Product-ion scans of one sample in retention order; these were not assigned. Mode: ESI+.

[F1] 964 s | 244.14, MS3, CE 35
(227.1705, 1.000) | (226.0820, 0.096) | (146.9365, 0.984) |
(130.0314, 0.097)

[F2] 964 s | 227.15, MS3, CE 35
(198.9342, 0.940) | (70.0687, 1.000)

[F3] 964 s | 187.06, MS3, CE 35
(169.0511, 0.059) | (69.8516, 1.000)

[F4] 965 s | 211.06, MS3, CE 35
(183.0212, 1.000) | (167.1687, 0.045) | (154.8250, 0.035) |
(126.0184, 0.067)

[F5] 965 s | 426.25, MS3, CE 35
(408.3271, 0.046) | (224.1048, 1.000) | (203.1918, 0.053) |
(196.1512, 0.428)

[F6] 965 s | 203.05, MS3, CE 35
(185.0045, 0.750) | (157.1783, 0.073) | (116.0533, 0.093) |
(69.9613, 1.000)

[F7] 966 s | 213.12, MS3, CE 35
(185.1311, 1.000)

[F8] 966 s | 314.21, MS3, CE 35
(296.3510, 0.036) | (267.2342, 0.071) | (243.1649, 1.000) |
(229.1435, 0.095) | (215.2345, 0.073) | (213.0959, 0.038) |
(201.0792, 0.981)

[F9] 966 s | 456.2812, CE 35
(244.0940, 1.000)

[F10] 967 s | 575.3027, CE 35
(558.2767, 0.254) | (557.2766, 1.000) | (540.1963, 0.070) |
(539.3085, 0.048) | (462.0164, 0.039) | (443.2328, 0.818) |
(425.2332, 0.098) | (415.1964, 0.048) | (349.2004, 0.413) |
(342.1395, 0.100) | (331.1266, 0.232) | (330.0383, 0.044) |
(313.1337, 0.048) | (234.1776, 0.065) | (227.1339, 0.049) |
(217.0945, 0.066)

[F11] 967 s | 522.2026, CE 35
(504.8140, 0.745) | (504.1046, 0.161) | (503.2623, 0.143) |
(486.8990, 1.000) | (485.5822, 0.118) | (457.7397, 0.032) |
(373.1981, 0.054) | (342.7340, 0.120) | (340.1112, 0.031) |
(324.9783, 0.317) | (279.2317, 0.033)

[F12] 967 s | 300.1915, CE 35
(282.1849, 0.046) | (211.0521, 0.767) | (187.1349, 1.000) |
(183.1202, 0.098)

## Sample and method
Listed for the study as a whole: food metagenome, blank sample
Mass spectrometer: LTQ-FT (Thermo Fisher Scientific)
Run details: organism: food metagenome; food: Natto
Study: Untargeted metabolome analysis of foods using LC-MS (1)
